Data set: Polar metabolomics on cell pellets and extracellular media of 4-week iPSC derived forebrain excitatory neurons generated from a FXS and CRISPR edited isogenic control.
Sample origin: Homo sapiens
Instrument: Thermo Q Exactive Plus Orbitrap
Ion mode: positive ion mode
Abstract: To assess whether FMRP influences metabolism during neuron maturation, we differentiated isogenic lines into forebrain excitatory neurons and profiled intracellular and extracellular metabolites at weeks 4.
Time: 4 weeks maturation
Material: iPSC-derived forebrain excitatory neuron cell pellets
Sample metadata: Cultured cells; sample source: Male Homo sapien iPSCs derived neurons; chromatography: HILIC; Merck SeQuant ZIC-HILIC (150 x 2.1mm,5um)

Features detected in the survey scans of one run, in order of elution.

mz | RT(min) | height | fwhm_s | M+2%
277.199 | 5.90 | 1.6e5 | 39 | -
102.067 | 5.90 | 8.3e4 | 39 | -
132.121 | 5.90 | 7.0e4 | 17 | -
156.991 | 5.90 | 6.7e4 | 25 | -
398.232 | 5.90 | 4.9e4 | 12 | -
125.071 | 5.92 | 6.2e5 | 90 | -
462.076 | 5.92 | 4.2e5 | 20 | -
416.373 | 5.92 | 1.9e5 | 36 | -
284.197 | 5.92 | 1.7e5 | 37 | -
258.108 | 5.92 | 1.2e5 | 16 | -
146.118 | 5.92 | 5.2e4 | 17 | -
112.051 | 5.94 | 8.6e5 | 22 | -
244.093 | 5.94 | 2.9e5 | 14 | -
89.108 | 5.94 | 2.2e5 | 36 | -
134.118 | 5.94 | 1.7e5 | 36 | -
117.103 | 5.94 | 1.5e5 | 40 | -
143.154 | 5.94 | 1.3e5 | 37 | -
282.049 | 5.94 | 1.3e5 | 16 | -
455.185 | 5.94 | 1.2e5 | 35 | -
138.103 | 5.94 | 1.0e5 | 39 | -
339.264 | 5.94 | 8.7e4 | 33 | -
140.107 | 5.94 | 8.4e4 | 29 | -
153.077 | 5.94 | 7.4e4 | 26 | -
131.082 | 5.94 | 7.0e4 | 27 | -
121.084 | 5.94 | 6.4e4 | 16 | -
128.071 | 5.97 | 4.4e5 | 49 | -
266.075 | 5.97 | 4.1e5 | 19 | -
125.038 | 5.97 | 9.3e4 | 36 | -
484.058 | 5.97 | 8.5e4 | 13 | -
405.199 | 5.97 | 6.8e4 | 16 | -
168.066 | 5.97 | 6.1e4 | 20 | -
234.149 | 5.97 | 5.4e4 | 17 | -
113.071 | 5.99 | 4.0e5 | 59 | -
198.124 | 5.99 | 1.5e5 | 46 | -
163.133 | 5.99 | 7.7e4 | 35 | -
166.065 | 5.99 | 7.4e4 | 20 | -
163.112 | 5.99 | 7.3e4 | 23 | -
101.060 | 5.99 | 6.6e4 | 32 | -
155.107 | 5.99 | 5.7e4 | 14 | -
215.158 | 5.99 | 4.7e4 | 19 | -
271.143 | 5.99 | 4.0e4 | 10 | -
148.087 | 6.02 | 1.3e5 | 37 | -
204.087 | 6.02 | 1.2e5 | 42 | -
126.103 | 6.02 | 1.1e5 | 35 | -
163.108 | 6.02 | 9.9e4 | 33 | -
191.093 | 6.02 | 7.4e4 | 13 | -
178.098 | 6.02 | 5.9e4 | 19 | -
260.053 | 6.02 | 5.7e4 | 9 | -
91.095 | 6.02 | 5.4e4 | 19 | -
223.169 | 6.02 | 4.6e4 | 13 | -
128.954 | 6.04 | 7.1e5 | 16 | -
144.928 | 6.04 | 2.1e5 | 16 | -
120.066 | 6.04 | 9.9e4 | 30 | -
115.095 | 6.04 | 7.6e4 | 35 | -
170.096 | 6.04 | 7.0e4 | 22 | -
383.217 | 6.04 | 4.6e4 | 10 | -
122.007 | 6.04 | 4.0e4 | 9 | -
708.511 | 6.06 | 8.8e4 | 26 | -
143.118 | 6.06 | 7.0e4 | 23 | -
201.123 | 6.06 | 6.3e4 | 26 | -
133.076 | 6.06 | 6.2e4 | 26 | -
140.070 | 6.06 | 5.9e4 | 14 | -
127.062 | 6.06 | 4.8e4 | 20 | -
151.098 | 6.09 | 1.6e5 | 33 | -
132.077 | 6.09 | 9.4e4 | 32 | -
114.128 | 6.09 | 9.0e4 | 36 | -
227.114 | 6.09 | 8.4e4 | 25 | -
220.041 | 6.09 | 7.0e4 | 7 | -
245.101 | 6.09 | 6.8e4 | 23 | -
129.055 | 6.09 | 6.3e4 | 17 | -
154.123 | 6.09 | 5.3e4 | 12 | -
152.057 | 6.11 | 4.1e5 | 14 | -
187.108 | 6.11 | 4.0e5 | 32 | -
221.075 | 6.11 | 1.1e5 | 13 | -
101.116 | 6.11 | 1.1e5 | 35 | -
340.259 | 6.11 | 8.7e4 | 30 | -
119.086 | 6.11 | 7.7e4 | 7 | -
174.998 | 6.11 | 7.3e4 | 7 | -
417.377 | 6.11 | 6.2e4 | 23 | -
142.948 | 6.11 | 5.2e4 | 10 | -
400.887 | 6.11 | 4.9e4 | 9 | -
254.175 | 6.11 | 4.8e4 | 7 | -
267.174 | 6.14 | 5.4e5 | 39 | -
122.081 | 6.14 | 2.0e5 | 36 | -
252.144 | 6.14 | 1.3e5 | 40 | -
105.045 | 6.14 | 1.1e5 | 10 | -
364.171 | 6.14 | 9.8e4 | 17 | -
172.170 | 6.14 | 8.4e4 | 29 | -
168.102 | 6.14 | 4.9e4 | 12 | -
178.086 | 6.14 | 4.0e4 | 6 | -
174.039 | 6.16 | 3.8e5 | 14 | -
88.113 | 6.16 | 2.1e5 | 59 | -
202.043 | 6.16 | 2.0e5 | 16 | -
244.079 | 6.16 | 1.8e5 | 32 | -
163.075 | 6.16 | 1.4e5 | 42 | -
190.013 | 6.16 | 1.1e5 | 13 | -
196.064 | 6.16 | 9.6e4 | 9 | -
418.177 | 6.16 | 8.3e4 | 7 | -
136.112 | 6.16 | 6.7e4 | 16 | -
237.052 | 6.16 | 5.7e4 | 10 | -
320.143 | 6.19 | 2.1e5 | 10 | -
168.138 | 6.19 | 1.0e5 | 39 | -
302.123 | 6.19 | 1.0e5 | 23 | -
373.138 | 6.19 | 1.0e5 | 10 | -
128.047 | 6.19 | 9.6e4 | 10 | -
236.164 | 6.19 | 5.6e4 | 12 | -
270.218 | 6.19 | 5.5e4 | 13 | -
215.094 | 6.19 | 4.8e4 | 10 | -
222.109 | 6.21 | 2.2e5 | 13 | -
232.118 | 6.21 | 2.1e5 | 22 | -
301.111 | 6.21 | 2.1e5 | 13 | -
374.213 | 6.21 | 1.7e5 | 9 | -
116.144 | 6.21 | 1.7e5 | 46 | -
341.104 | 6.21 | 1.4e5 | 7 | -
154.134 | 6.21 | 1.4e5 | 30 | -
263.135 | 6.21 | 1.3e5 | 9 | -
156.150 | 6.21 | 7.6e4 | 25 | -
124.076 | 6.21 | 7.6e4 | 33 | -
221.113 | 6.21 | 6.9e4 | 12 | -
280.169 | 6.21 | 6.9e4 | 6 | -
194.103 | 6.21 | 6.8e4 | 19 | -
188.129 | 6.21 | 5.9e4 | 9 | -
223.119 | 6.23 | 6.8e5 | 24 | -
80.050 | 6.23 | 4.0e5 | 10 | -
257.124 | 6.23 | 2.0e5 | 17 | -
140.038 | 6.23 | 1.8e5 | 13 | -
203.077 | 6.23 | 1.3e5 | 11 | -
288.203 | 6.23 | 1.2e5 | 16 | -
336.120 | 6.23 | 1.1e5 | 7 | -
314.138 | 6.23 | 1.1e5 | 10 | -
123.075 | 6.23 | 1.0e5 | 19 | -
222.098 | 6.23 | 1.0e5 | 33 | -
178.108 | 6.23 | 8.8e4 | 25 | -
183.161 | 6.23 | 6.3e4 | 26 | -
217.118 | 6.26 | 5.6e5 | 26 | -
229.118 | 6.26 | 3.3e5 | 24 | -
146.980 | 6.26 | 3.1e5 | 70 | -
298.161 | 6.26 | 2.3e5 | 11 | -
262.091 | 6.26 | 1.8e5 | 13 | -
356.218 | 6.26 | 1.6e5 | 10 | -
150.077 | 6.26 | 1.4e5 | 13 | -
173.092 | 6.26 | 1.3e5 | 10 | -
220.133 | 6.26 | 1.2e5 | 35 | -
238.086 | 6.26 | 1.1e5 | 10 | -
228.123 | 6.26 | 9.8e4 | 9 | -
328.296 | 6.26 | 9.1e4 | 29 | -
126.092 | 6.26 | 8.5e4 | 36 | -
203.139 | 6.26 | 6.7e4 | 10 | -
166.072 | 6.28 | 6.9e5 | 13 | -
130.086 | 6.28 | 6.6e5 | 19 | -
339.195 | 6.28 | 4.2e5 | 13 | -
129.102 | 6.28 | 3.8e5 | 63 | -
194.085 | 6.28 | 3.8e5 | 47 | -
185.165 | 6.28 | 2.5e5 | 17 | -
125.108 | 6.28 | 2.5e5 | 45 | -
514.249 | 6.28 | 1.7e5 | 9 | -
299.095 | 6.28 | 1.5e5 | 7 | -
188.092 | 6.28 | 1.1e5 | 36 | -
76.095 | 6.30 | 7.2e5 | 16 | -
96.081 | 6.30 | 7.1e5 | 33 | -
73.078 | 6.30 | 2.2e5 | 17 | -
112.076 | 6.30 | 1.2e5 | 45 | -
118.082 | 6.33 | 7.5e5 | 13 | -
188.054 | 6.33 | 5.8e5 | 16 | -
263.146 | 6.33 | 4.2e5 | 49 | -
600.282 | 6.33 | 1.8e5 | 14 | -
118.081 | 6.35 | 2.6e5 | 19 | -
106.053 | 6.35 | 1.8e5 | 13 | -
296.146 | 6.35 | 1.3e5 | 9 | -
251.054 | 6.35 | 1.0e5 | 11 | -
96.081 | 6.38 | 5.6e5 | 14 | -
261.144 | 6.38 | 2.7e5 | 23 | -
145.134 | 6.38 | 1.8e5 | 14 | -
80.050 | 6.42 | 6.5e5 | 27 | -
297.080 | 6.42 | 6.4e5 | 13 | -
154.027 | 6.42 | 4.0e5 | 24 | -
322.055 | 6.42 | 3.0e5 | 9 | -
116.098 | 6.45 | 4.4e5 | 21 | -
117.066 | 6.45 | 2.4e5 | 11 | -
306.081 | 6.47 | 3.5e5 | 16 | -
390.148 | 6.49 | 6.2e5 | 26 | -
119.079 | 6.49 | 4.2e5 | 24 | -
412.130 | 6.49 | 3.0e5 | 23 | -
182.093 | 6.49 | 2.9e5 | 19 | -
236.072 | 6.49 | 2.5e5 | 13 | -
72.073 | 6.49 | 1.4e5 | 14 | -
327.158 | 6.52 | 6.0e5 | 33 | -
338.182 | 6.52 | 5.5e5 | 16 | -
142.086 | 6.52 | 3.2e5 | 21 | -
253.116 | 6.54 | 4.8e5 | 26 | -
155.557 | 6.54 | 4.7e5 | 11 | -
235.080 | 6.54 | 4.6e5 | 30 | -
79.042 | 6.54 | 3.2e5 | 33 | -
97.042 | 6.54 | 2.1e5 | 14 | -
294.130 | 6.57 | 5.5e5 | 21 | -
277.083 | 6.57 | 5.1e5 | 11 | -
71.073 | 6.57 | 2.0e5 | 14 | -
71.063 | 6.59 | 6.1e5 | 17 | -
483.229 | 6.59 | 5.8e5 | 18 | -
74.079 | 6.59 | 5.5e5 | 18 | -
